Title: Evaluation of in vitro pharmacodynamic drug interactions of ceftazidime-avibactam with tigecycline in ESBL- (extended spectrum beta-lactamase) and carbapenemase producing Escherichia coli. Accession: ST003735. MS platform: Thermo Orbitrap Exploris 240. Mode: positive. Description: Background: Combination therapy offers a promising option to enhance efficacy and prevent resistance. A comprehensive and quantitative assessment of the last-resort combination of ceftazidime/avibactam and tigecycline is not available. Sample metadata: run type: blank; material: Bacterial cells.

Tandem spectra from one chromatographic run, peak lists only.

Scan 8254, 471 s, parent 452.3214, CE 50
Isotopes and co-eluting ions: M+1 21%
<pre>
78.3578|0.24
89.0595|0.42
95.1864|0.24
151.1654|0.28
165.5186|0.27
202.3530|0.26
205.5746|0.29
228.3997|0.64
228.4315|1.00
236.6752|0.22
</pre>

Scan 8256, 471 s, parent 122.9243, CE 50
<pre>
45.5149|0.84
46.5824|0.75
63.8046|0.76
65.4342|0.80
73.6179|0.79
84.5024|1.00
94.5918|0.85
116.7531|0.92
</pre>

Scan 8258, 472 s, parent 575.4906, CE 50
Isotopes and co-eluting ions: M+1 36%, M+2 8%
<pre>
168.9806|0.98
186.1747|0.86
278.2206|0.93
461.3697|1.00
530.4041|0.93
537.2391|0.97
</pre>

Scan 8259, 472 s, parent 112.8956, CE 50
<pre>
44.0494|1.00
109.3862|0.65
</pre>

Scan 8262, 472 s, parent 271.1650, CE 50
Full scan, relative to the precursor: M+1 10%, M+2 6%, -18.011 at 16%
<pre>
50.5787|0.22
56.5114|0.26
70.0651|0.32
100.5348|0.31
188.8399|0.25
228.4085|1.00
229.6460|0.27
</pre>

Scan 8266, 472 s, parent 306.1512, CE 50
<pre>
50.2188|0.44
55.8728|0.48
79.1770|0.46
149.3355|0.67
228.4206|1.00
</pre>

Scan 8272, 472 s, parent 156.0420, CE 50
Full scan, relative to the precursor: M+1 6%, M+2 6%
<pre>
41.5678|0.39
47.2379|0.42
53.2100|0.47
53.3579|0.38
55.4431|0.42
66.1016|0.45
77.4968|0.46
110.0710|1.00
145.7215|0.41
</pre>

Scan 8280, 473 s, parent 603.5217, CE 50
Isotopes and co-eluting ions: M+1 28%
<pre>
69.4043|0.25
76.7358|0.28
218.5040|0.31
228.4246|1.00
347.4715|0.29
</pre>

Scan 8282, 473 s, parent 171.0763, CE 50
<pre>
41.5418|0.68
43.8573|0.74
46.0651|0.87
47.7714|0.77
72.0442|1.00
</pre>

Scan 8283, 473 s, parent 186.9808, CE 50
<pre>
48.9947|1.00
51.0137|0.91
51.0715|0.98
109.9835|0.95
</pre>

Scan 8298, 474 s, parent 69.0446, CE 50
<pre>
47.2978|0.14
49.1107|0.17
57.6428|0.14
69.0448|1.00
</pre>

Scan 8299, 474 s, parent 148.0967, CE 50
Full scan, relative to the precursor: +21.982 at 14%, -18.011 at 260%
<pre>
75.0946|1.00
</pre>

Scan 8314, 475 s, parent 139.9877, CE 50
<pre>
61.9713|0.26
70.0651|0.54
74.0719|0.27
116.9721|1.00
</pre>

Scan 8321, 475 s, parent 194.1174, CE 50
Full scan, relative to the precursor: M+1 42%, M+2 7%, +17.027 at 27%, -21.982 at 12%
<pre>
58.0653|0.30
124.1646|0.21
135.0440|1.00
189.1706|0.22
194.1168|0.38
</pre>

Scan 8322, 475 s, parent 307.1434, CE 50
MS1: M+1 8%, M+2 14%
<pre>
51.8158|0.16
52.4958|0.19
56.7821|0.17
61.3299|0.18
67.3424|0.17
100.4732|0.17
103.6917|0.18
159.8207|0.21
228.4173|1.00
</pre>

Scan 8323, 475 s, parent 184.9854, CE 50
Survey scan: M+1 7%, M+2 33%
<pre>
43.1017|0.91
95.9257|0.98
128.8014|1.00
</pre>

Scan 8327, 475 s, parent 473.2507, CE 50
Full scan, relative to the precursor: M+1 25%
<pre>
61.3327|0.23
72.9372|0.18
133.1924|0.22
162.6845|0.21
167.6146|0.23
209.5985|0.22
218.3562|0.20
228.4184|1.00
282.7726|0.24
328.3420|0.20
</pre>

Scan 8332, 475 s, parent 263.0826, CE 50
<pre>
50.6936|0.32
51.2408|0.25
58.1197|0.30
58.1819|0.28
65.7647|0.26
70.0652|0.76
155.9005|0.28
228.4013|0.84
228.4329|1.00
</pre>

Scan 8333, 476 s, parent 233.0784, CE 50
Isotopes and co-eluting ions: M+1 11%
<pre>
52.5325|0.63
59.9593|0.59
63.3767|0.63
69.0717|0.61
69.4450|0.77
94.7497|0.67
97.6196|0.64
139.7840|0.69
176.0735|0.64
193.3734|0.82
228.4020|0.84
228.4261|1.00
</pre>

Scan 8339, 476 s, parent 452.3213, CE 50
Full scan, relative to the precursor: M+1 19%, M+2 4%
<pre>
59.5538|0.31
160.1732|0.31
198.5271|0.29
228.4090|1.00
378.7424|0.37
423.6865|0.30
</pre>

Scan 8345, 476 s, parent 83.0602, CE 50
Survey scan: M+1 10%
<pre>
42.0338|0.22
83.0603|1.00
</pre>

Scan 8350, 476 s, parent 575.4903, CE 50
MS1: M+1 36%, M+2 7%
<pre>
94.9006|0.98
232.9139|0.91
255.0095|1.00
411.1375|0.89
474.0176|0.81
</pre>

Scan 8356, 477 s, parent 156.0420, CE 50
<pre>
44.7597|0.34
50.3511|0.43
55.7599|0.39
62.6710|0.35
70.1910|0.34
74.2779|0.40
85.2013|0.37
110.0715|1.00
118.0331|0.40
</pre>

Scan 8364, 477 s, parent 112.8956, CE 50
<pre>
44.0494|0.87
81.9475|0.76
90.0697|0.93
112.8954|1.00
</pre>

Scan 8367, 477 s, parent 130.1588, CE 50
<pre>
84.0443|1.00
84.0806|0.71
116.0479|0.08
130.1587|0.12
</pre>

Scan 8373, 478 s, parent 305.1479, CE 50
<pre>
58.0651|0.67
91.0543|1.00
270.9508|0.37
280.7880|0.34
</pre>

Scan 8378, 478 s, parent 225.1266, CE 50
<pre>
84.0444|1.00
139.0297|0.62
147.9278|0.64
214.0864|0.81
</pre>

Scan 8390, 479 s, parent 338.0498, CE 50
<pre>
50.5463|0.17
50.7461|0.15
56.4178|0.15
75.2650|0.20
81.5588|0.16
101.3627|0.17
173.9834|0.16
228.4051|1.00
228.4361|0.43
</pre>

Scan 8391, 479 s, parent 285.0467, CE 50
<pre>
56.0911|0.25
173.6699|0.28
228.4218|1.00
</pre>

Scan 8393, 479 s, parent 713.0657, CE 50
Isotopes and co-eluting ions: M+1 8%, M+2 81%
<pre>
77.3634|0.08
111.1896|0.09
228.4016|1.00
228.4338|0.83
469.3894|0.10
648.6959|0.13
</pre>

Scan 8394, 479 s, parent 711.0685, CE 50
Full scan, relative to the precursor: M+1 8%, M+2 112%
<pre>
101.0048|0.40
109.9575|0.51
197.6191|0.43
228.4190|1.00
357.6464|0.42
</pre>

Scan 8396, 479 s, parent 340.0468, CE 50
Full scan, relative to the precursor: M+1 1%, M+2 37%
<pre>
50.7922|0.12
61.1325|0.10
140.8679|0.10
152.2941|0.10
179.5490|0.11
228.4172|1.00
</pre>

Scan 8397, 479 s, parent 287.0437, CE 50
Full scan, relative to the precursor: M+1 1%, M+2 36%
<pre>
50.9884|0.85
56.9423|0.78
58.0882|0.72
59.0886|0.92
65.0893|0.85
71.0988|0.76
85.0452|0.91
92.8910|0.96
107.1403|0.85
133.8318|0.93
147.0088|1.00
156.0172|0.94
172.8758|0.87
194.7793|0.85
196.9806|0.81
211.8182|0.85
214.0134|0.77
269.7195|0.75
</pre>

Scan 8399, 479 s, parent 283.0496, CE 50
<pre>
57.2875|0.25
57.8885|0.22
58.7134|0.21
86.8379|0.22
93.7822|0.30
95.3682|0.21
228.4276|1.00
268.1147|0.21
</pre>

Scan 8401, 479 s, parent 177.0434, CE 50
<pre>
41.7176|0.75
42.1507|0.79
42.3759|0.82
48.6409|1.00
68.7515|0.93
114.6541|0.73
</pre>

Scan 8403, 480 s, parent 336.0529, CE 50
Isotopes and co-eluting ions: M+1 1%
<pre>
65.8268|0.04
92.4601|0.05
99.2623|0.06
113.3146|0.05
138.5877|0.06
145.2959|0.06
193.3774|0.05
228.3944|0.13
228.4250|1.00
325.5026|0.06
</pre>

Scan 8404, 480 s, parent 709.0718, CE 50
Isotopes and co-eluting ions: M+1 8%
<pre>
92.9858|0.79
107.0280|0.99
224.0928|1.00
460.6548|0.88
556.6912|0.95
</pre>

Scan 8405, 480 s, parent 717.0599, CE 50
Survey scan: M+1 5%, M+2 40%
<pre>
228.4039|1.00
228.4363|0.62
267.6636|0.16
325.5953|0.17
</pre>

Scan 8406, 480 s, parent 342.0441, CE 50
<pre>
50.7926|0.23
62.3151|0.25
104.8428|0.32
228.4243|1.00
261.2675|0.27
262.7959|0.29
</pre>

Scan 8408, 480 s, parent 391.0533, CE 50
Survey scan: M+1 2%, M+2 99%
<pre>
51.9566|0.11
77.1187|0.10
79.2672|0.09
157.8721|0.10
228.4064|1.00
228.4384|0.33
274.8788|0.10
</pre>

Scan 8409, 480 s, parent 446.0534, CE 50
<pre>
74.2327|0.09
81.6500|0.08
82.3307|0.08
82.7186|0.08
84.2835|0.10
125.0575|0.08
154.5003|0.10
157.1437|0.09
228.3951|0.23
228.4266|1.00
398.8625|0.10
</pre>

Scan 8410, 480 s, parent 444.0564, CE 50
<pre>
55.4809|0.14
56.3717|0.13
62.9148|0.12
89.4686|0.17
176.4307|0.12
228.4106|1.00
304.7693|0.13
</pre>

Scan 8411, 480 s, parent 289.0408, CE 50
<pre>
50.3914|0.18
61.4198|0.15
86.9071|0.16
107.6294|0.17
110.7338|0.19
120.8077|0.17
121.4253|0.15
164.3910|0.16
175.0926|0.17
228.4165|1.00
</pre>

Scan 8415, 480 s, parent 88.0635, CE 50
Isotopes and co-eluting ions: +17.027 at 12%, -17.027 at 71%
<pre>
42.5660|0.90
57.7381|1.00
60.7956|0.99
78.9386|0.97
</pre>

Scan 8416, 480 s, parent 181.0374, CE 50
<pre>
81.6208|0.74
87.2612|0.85
87.4539|0.91
91.5268|0.94
100.1265|0.85
113.1429|0.87
131.3142|0.81
178.0567|1.00
</pre>

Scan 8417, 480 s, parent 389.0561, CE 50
<pre>
52.9109|0.96
71.9756|0.85
199.2037|0.84
207.2186|1.00
</pre>

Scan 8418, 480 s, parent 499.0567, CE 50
<pre>
94.8861|1.00
301.9273|0.90
390.9985|0.93
420.0782|0.93
</pre>

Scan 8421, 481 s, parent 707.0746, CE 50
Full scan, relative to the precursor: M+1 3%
<pre>
79.8363|0.20
96.5928|0.21
144.6301|0.20
228.3992|0.62
228.4308|1.00
256.8214|0.23
344.3427|0.21
539.6980|0.24
</pre>

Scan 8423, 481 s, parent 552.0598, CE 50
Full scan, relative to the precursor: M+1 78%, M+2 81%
<pre>
84.1838|0.75
94.9505|0.76
116.6335|0.71
117.7411|0.82
228.4294|1.00
426.8479|0.83
</pre>

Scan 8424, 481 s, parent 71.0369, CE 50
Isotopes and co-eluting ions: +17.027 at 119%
<pre>
60.5500|0.99
63.7956|1.00
</pre>

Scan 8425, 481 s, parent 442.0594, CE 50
<pre>
57.8046|0.14
66.4134|0.13
74.5739|0.15
82.1762|0.13
119.2533|0.14
145.4056|0.16
223.4362|0.16
228.4178|1.00
246.6434|0.15
</pre>

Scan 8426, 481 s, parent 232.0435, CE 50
<pre>
51.8307|0.06
62.6823|0.07
75.0370|0.05
90.0951|0.06
96.5010|0.06
103.6388|0.08
127.1935|0.07
152.3071|0.06
188.2809|0.07
228.4177|1.00
</pre>

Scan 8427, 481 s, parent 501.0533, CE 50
<pre>
70.3856|0.06
111.6863|0.05
140.2018|0.06
149.3616|0.06
149.7823|0.07
228.4175|1.00
</pre>

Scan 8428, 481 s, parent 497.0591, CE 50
<pre>
73.8147|0.17
111.3254|0.19
228.4073|1.00
428.8676|0.20
</pre>

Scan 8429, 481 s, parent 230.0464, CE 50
<pre>
55.7112|0.07
80.7509|0.08
81.7151|0.08
151.4555|0.07
228.4241|1.00
</pre>

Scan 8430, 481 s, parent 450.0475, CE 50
<pre>
158.6422|0.43
228.4162|1.00
281.5292|0.42
441.4655|0.47
</pre>

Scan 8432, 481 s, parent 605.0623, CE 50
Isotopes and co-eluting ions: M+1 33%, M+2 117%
<pre>
180.2339|0.97
249.3152|0.96
370.4342|1.00
445.7759|0.97
</pre>

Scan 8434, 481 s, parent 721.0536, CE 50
<pre>
90.7280|0.41
94.6471|0.45
96.7079|0.42
107.4145|0.44
120.4121|0.45
228.4158|1.00
335.6085|0.47
445.3344|0.43
455.6786|0.55
</pre>

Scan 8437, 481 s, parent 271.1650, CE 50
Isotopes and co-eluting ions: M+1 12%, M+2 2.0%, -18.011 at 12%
<pre>
52.9776|0.33
70.0650|1.00
78.1078|0.33
112.0756|0.51
147.1686|0.34
147.9514|0.36
</pre>

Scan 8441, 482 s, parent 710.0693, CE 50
<pre>
182.2379|0.09
198.1208|0.08
228.4177|1.00
677.7088|0.10
687.9200|0.11
</pre>
